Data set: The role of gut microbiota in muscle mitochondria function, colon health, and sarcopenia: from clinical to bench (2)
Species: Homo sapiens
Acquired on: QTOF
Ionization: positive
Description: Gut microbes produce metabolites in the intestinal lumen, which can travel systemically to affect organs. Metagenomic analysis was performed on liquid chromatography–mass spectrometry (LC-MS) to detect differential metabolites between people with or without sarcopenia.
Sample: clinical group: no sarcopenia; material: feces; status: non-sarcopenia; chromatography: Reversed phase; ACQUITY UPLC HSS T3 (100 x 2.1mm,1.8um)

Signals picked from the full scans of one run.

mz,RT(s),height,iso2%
210.1,294,2.3e3,-
315.1,295,2.4e3,-
439.2,296,2.4e5,26
421.2,296,2.3e3,-
207.1,297,3.4e3,-
625.4,297,6.7e4,3
291.1,298,7.6e3,-
591.3,299,7.2e3,-
247.1,303,2.1e3,-
307.1,309,5.7e4,2
243.1,309,8.9e3,-
329.1,309,3.1e3,-
375.2,309,2.9e3,-
387.1,315,3.1e3,-
437.1,315,3.6e3,-
329.1,316,2.6e3,-
321.2,319,2.0e3,-
335.2,319,2.5e3,12
210.1,320,1.9e3,-
246.2,320,1.6e4,-
195.0,321,1.9e3,-
481.3,321,2.1e3,-
549.3,322,1.1e5,3
276.2,324,1.6e4,-
274.1,324,2.8e3,-
367.2,325,3.0e3,-
375.1,330,1.6e4,-
439.2,331,1.7e5,25
421.2,331,8.3e3,26
461.1,331,4.1e3,-
403.1,331,2.0e3,26
207.1,331,3.1e3,-
128.0,338,3.2e3,-
369.2,339,3.8e3,-
427.3,340,3.2e3,-
379.3,342,2.5e3,-
397.2,342,1.9e3,16
486.4,344,4.6e3,-
226.2,348,4.0e3,-
266.2,348,3.1e3,-
244.2,348,2.2e3,-
367.3,363,2.3e3,21
387.1,364,1.9e3,-
359.1,365,5.7e3,-
365.3,371,7.5e3,-
347.3,371,5.8e3,-
243.1,373,2.0e3,-
227.1,374,1.2e5,1
87.0,374,5.4e4,-
205.1,374,1.5e4,-
300.2,375,2.3e3,-
302.2,375,5.1e3,-
274.3,378,1.8e5,1
207.1,379,5.6e3,-
423.2,379,2.1e5,25
405.2,379,3.0e3,28
318.3,381,5.0e4,2
318.3,382,7.6e4,1
362.3,385,7.7e3,-
418.2,389,7.5e3,-
420.2,395,1.8e4,5
250.2,397,3.9e3,-
228.2,398,8.2e3,-
459.1,399,2.0e3,-
437.1,399,1.7e4,25
364.1,409,3.7e3,-
292.2,412,4.2e4,1
185.1,413,2.7e3,-
922.0,417,7.5e4,-
285.1,417,1.5e4,-
375.1,421,3.4e4,2
595.3,428,2.9e4,16
619.3,428,2.1e3,-
922.0,432,7.0e4,-
302.3,433,6.1e4,1
413.3,433,1.3e4,3
391.3,433,7.5e3,-
803.5,433,4.9e3,10
346.3,436,1.3e4,-
99.0,438,7.9e3,-
353.1,440,2.4e3,-
415.2,441,7.8e3,-
437.2,441,2.1e3,-
357.3,447,7.3e3,-
625.4,452,2.6e3,-
519.3,452,2.4e3,-
357.3,452,1.9e3,-
393.3,454,2.0e5,1
376.3,454,7.4e4,1
398.2,454,6.0e4,1
773.5,454,3.0e4,4
414.2,454,3.3e3,-
751.5,455,3.4e3,-
889.5,458,5.4e3,-
803.5,459,3.0e5,9
391.3,459,1.4e5,-
798.6,459,3.5e4,7
413.3,459,3.3e4,-
819.5,459,2.1e4,11
373.3,459,1.9e4,3
429.2,459,1.1e4,6
355.3,459,7.0e3,-
408.3,459,2.4e3,-
888.5,460,1.4e4,-
827.5,462,3.6e3,-
415.2,464,1.3e5,2
432.2,464,7.8e4,2
437.2,464,3.2e4,3
453.2,464,1.0e4,7
119.1,464,7.1e3,-
851.4,464,3.1e3,-
281.1,464,2.8e3,-
135.1,464,1.9e3,-
799.5,467,7.1e4,11
406.3,467,1.9e4,3
411.3,467,9.5e3,-
389.3,467,6.0e3,-
371.3,467,4.0e3,-
427.2,467,2.9e3,-
884.5,467,2.8e3,18
87.0,472,2.2e3,-
227.1,474,3.8e3,-
99.0,475,7.7e3,-
415.2,477,8.7e3,-
437.2,477,4.2e3,-
440.3,479,2.1e3,-
185.1,482,2.1e3,-
415.2,486,4.8e3,-
437.2,486,2.6e3,-
440.3,489,5.3e3,-
330.3,491,2.1e4,-
374.4,494,8.4e3,-
892.5,496,2.4e3,-
865.5,496,2.1e3,-
807.6,498,2.8e5,8
785.6,498,2.7e5,8
357.3,498,3.8e4,2
415.3,498,9.0e3,-
823.5,498,8.3e3,14
767.6,498,3.1e3,10
431.3,498,1.0e4,8
413.3,500,2.7e4,-
805.6,500,1.4e4,-
429.2,500,8.2e3,-
783.6,500,3.3e3,-
408.3,501,1.3e4,-
803.5,501,3.1e3,-
852.6,501,2.1e3,20
373.3,501,2.1e3,-
420.3,502,9.0e3,7
438.4,502,4.2e3,10
875.7,502,3.0e3,-
419.3,502,3.0e3,-
460.3,502,2.4e3,-
99.0,503,3.9e3,-
99.0,506,5.4e3,-
468.4,510,2.4e3,-
99.0,513,5.7e3,-
87.0,514,1.8e3,-
922.0,517,5.8e4,-
223.2,519,2.2e4,-
454.3,521,5.4e3,-
99.0,524,4.9e3,-
506.4,526,2.1e3,-
303.2,530,2.1e3,-
393.3,532,1.9e3,-
455.4,538,4.8e3,-
367.3,541,2.4e3,-
427.3,543,1.9e3,-
443.4,554,3.0e3,-
457.3,554,2.6e3,-
501.4,556,5.9e3,-
503.3,557,1.9e3,-
227.1,560,4.2e3,-
510.4,561,1.9e3,-
185.1,563,2.6e3,-
457.3,577,5.9e3,7
471.3,584,8.7e4,2
963.7,584,4.0e4,10
493.3,585,7.3e3,-
509.3,585,3.3e3,-
869.6,585,1.5e4,8
359.3,585,4.5e3,-
399.3,586,5.6e3,-
503.3,587,2.7e3,-
283.3,591,3.6e3,-
397.3,595,2.1e3,-
531.4,596,2.8e3,-
227.1,599,3.9e3,-
185.1,599,2.2e3,-
471.3,602,6.6e3,-
471.3,604,2.4e4,-
941.7,604,3.7e3,15
963.7,604,3.2e3,15
321.2,605,3.2e3,-
512.4,608,2.0e3,-
485.3,608,1.9e3,-
468.4,609,2.3e3,-
445.3,609,2.1e3,-
501.4,613,2.8e3,-
419.3,615,3.4e3,-
441.3,621,8.5e3,4
436.3,621,3.1e3,-
441.3,623,5.4e3,-
404.3,624,2.9e3,-
403.3,624,2.7e3,-
539.3,626,2.3e3,-
537.2,628,4.6e3,-
621.4,633,5.8e3,6
383.4,635,2.6e3,-
614.5,638,2.7e3,-
570.5,640,4.2e3,-
487.4,641,2.0e3,-
526.4,642,5.0e3,-
443.3,642,3.1e3,-
482.4,644,5.4e3,-
538.4,644,4.7e3,-
438.4,645,4.4e3,-
394.4,647,2.4e3,-
922.0,648,4.4e4,-
600.4,653,8.0e3,8
610.2,656,2.1e3,-
600.4,662,3.2e3,-
282.3,662,3.1e3,-
567.3,664,2.1e3,-
369.3,668,5.3e3,-
540.4,670,1.9e3,-
536.3,674,2.1e3,28
496.4,676,2.0e3,-
922.0,678,4.0e4,-
447.3,680,4.6e3,-
469.3,681,2.2e3,-
425.4,682,5.7e3,-
610.2,687,4.5e3,-
427.4,692,2.8e4,2
485.4,693,1.1e4,5
445.4,693,5.6e3,-
338.3,695,2.8e3,-
455.3,696,2.2e3,-
395.3,700,2.6e3,-
445.4,700,1.9e3,-
485.4,702,2.3e3,-
121.1,706,1.3e4,-
610.2,707,2.6e3,-
185.1,723,2.1e3,-
227.1,724,3.9e3,-
469.3,724,2.1e3,-
108.0,724,1.9e3,-
269.0,726,2.2e4,-
104.1,726,6.3e3,-
105.0,726,1.4e4,-
187.0,726,7.0e3,-
285.0,726,5.3e3,-
433.0,726,4.9e3,-
351.0,726,4.8e3,-
449.0,726,2.0e3,-
367.0,726,1.9e3,-
345.0,727,3.2e3,-
99.0,727,2.4e3,-
263.0,728,4.7e3,-
181.0,728,5.4e3,-
124.0,728,3.4e3,-
323.0,728,2.6e3,-
421.0,728,2.4e3,-
339.0,729,1.0e4,-
241.0,729,4.9e3,14
399.0,729,2.0e3,-
497.0,729,3.5e3,-
298.0,730,2.4e3,-
257.0,730,6.2e4,1
415.0,730,1.6e4,3
572.9,730,5.6e3,8
157.0,730,2.8e3,-
99.0,731,4.1e4,1
140.0,731,1.1e4,-
158.0,731,3.8e3,-
274.9,731,2.6e3,-
263.0,737,2.3e3,-
185.1,739,2.9e3,-
257.0,750,1.9e3,-
922.0,755,1.2e5,-
99.0,756,1.6e4,-
173.0,776,1.8e3,-
104.0,779,4.7e3,-
106.0,780,2.1e3,-
159.0,789,2.0e3,-
922.0,793,2.0e5,-
173.0,795,2.7e3,-
173.0,797,2.7e3,-
922.0,799,2.1e5,-
173.0,805,3.1e3,-
159.0,807,3.6e3,-
173.0,815,3.5e3,-
159.0,819,4.4e3,-
173.0,821,3.3e3,-
159.0,827,4.8e3,-
173.0,831,3.0e3,-
